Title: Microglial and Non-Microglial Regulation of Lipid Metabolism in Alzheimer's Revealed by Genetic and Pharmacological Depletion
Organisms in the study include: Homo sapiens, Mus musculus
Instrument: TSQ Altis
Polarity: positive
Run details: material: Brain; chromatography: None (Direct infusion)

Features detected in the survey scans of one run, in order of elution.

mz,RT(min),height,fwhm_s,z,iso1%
673.9,0.54,4.3e5,5,-,-
697.1,0.54,3.9e5,5,-,-
561.0,0.54,3.9e5,13,-,-
677.0,0.54,3.9e5,15,-,-
917.0,0.54,3.9e5,4,-,-
705.7,0.54,3.8e5,11,-,-
774.2,0.55,5.1e5,4,-,-
950.7,0.56,4.1e5,14,-,-
998.9,0.56,4.1e5,4,-,-
966.5,0.56,3.9e5,3,-,-
967.9,0.56,3.8e5,7,-,-
594.5,0.57,4.3e5,11,-,-
553.0,0.57,4.2e5,6,-,-
707.4,0.57,4.1e5,22,-,-
559.3,0.57,3.9e5,4,-,-
979.6,0.58,4.5e5,11,-,-
543.3,0.58,4.0e5,24,-,-
940.5,0.58,3.9e5,15,-,-
683.6,0.59,4.7e5,4,-,-
831.2,0.59,4.0e5,8,-,-
904.0,0.59,3.9e5,14,-,-
846.6,0.60,4.9e5,16,-,-
647.4,0.61,4.0e5,20,-,-
963.6,0.61,3.9e5,6,-,-
937.8,0.61,3.9e5,8,-,-
744.5,0.61,3.8e5,8,-,-
762.9,0.62,4.0e5,8,-,-
554.9,0.63,4.4e5,22,-,-
937.0,0.63,4.0e5,8,-,-
952.7,0.63,4.0e5,13,-,-
669.7,0.64,4.1e5,7,-,-
814.9,0.64,4.0e5,8,-,-
585.4,0.64,4.6e5,21,-,-
860.5,0.64,4.6e5,5,-,-
973.5,0.64,4.6e5,9,-,-
662.4,0.64,4.6e5,267,-,-
588.8,0.64,3.8e5,7,-,-
734.6,0.65,5.8e5,4,-,-
637.6,0.65,4.3e5,5,-,-
900.2,0.65,4.1e5,3,-,-
558.1,0.65,3.8e5,4,-,-
905.3,0.66,4.2e5,5,-,-
685.4,0.66,4.1e5,17,-,-
825.1,0.67,4.4e5,5,-,-
909.9,0.67,4.2e5,10,-,-
512.7,0.67,4.1e5,13,-,-
664.5,0.67,4.1e5,21,-,-
718.2,0.67,3.9e5,8,-,-
589.7,0.68,5.1e5,13,-,-
717.5,0.68,4.8e5,24,-,-
724.4,0.68,4.5e5,11,-,-
998.1,0.68,3.9e5,11,-,-
984.6,0.68,3.9e5,13,-,-
597.2,0.69,4.2e5,4,-,-
593.2,0.69,4.1e5,8,-,-
862.5,0.69,5.1e5,274,-,-
570.6,0.69,4.5e5,7,-,-
910.8,0.69,4.0e5,8,-,-
829.4,0.69,4.0e5,279,-,-
522.2,0.70,4.6e5,15,-,-
688.4,0.70,4.4e5,266,-,-
960.4,0.70,3.8e5,18,-,-
826.5,0.71,5.4e5,7,-,-
557.6,0.72,4.7e5,34,-,-
860.2,0.72,4.7e5,4,-,-
571.9,0.72,4.5e5,5,-,-
696.3,0.72,4.5e5,18,-,-
995.5,0.72,4.4e5,28,-,-
985.3,0.72,4.0e5,10,-,-
518.8,0.72,3.9e5,11,-,-
669.4,0.73,5.2e5,12,-,-
514.8,0.73,5.0e5,19,-,-
573.1,0.73,4.9e5,8,-,-
820.8,0.73,4.1e5,5,-,-
861.8,0.73,4.1e5,7,-,-
954.1,0.73,4.1e5,3,-,-
613.0,0.73,3.9e5,9,-,-
678.5,0.74,4.7e5,16,-,-
873.5,0.74,4.7e5,15,-,-
994.8,0.74,4.1e5,9,-,-
744.4,0.74,4.1e5,15,-,-
938.4,0.74,4.8e5,13,1,95
956.4,0.74,4.4e5,300,-,-
642.5,0.74,4.3e5,31,-,-
698.7,0.74,4.3e5,6,-,-
588.4,0.74,4.2e5,24,-,-
687.6,0.74,4.1e5,5,-,-
591.2,0.74,4.1e5,5,-,-
924.2,0.74,3.9e5,10,-,-
602.6,0.74,3.8e5,26,-,-
844.5,0.75,5.0e5,23,-,-
827.5,0.75,4.9e5,16,-,-
986.3,0.75,4.8e5,5,-,-
555.7,0.75,4.4e5,16,-,-
756.1,0.75,4.4e5,15,-,-
966.8,0.75,4.2e5,9,-,-
996.4,0.75,4.1e5,10,-,-
587.1,0.75,3.9e5,4,-,-
600.4,0.75,3.9e5,4,-,-
838.6,0.76,4.2e5,4,-,-
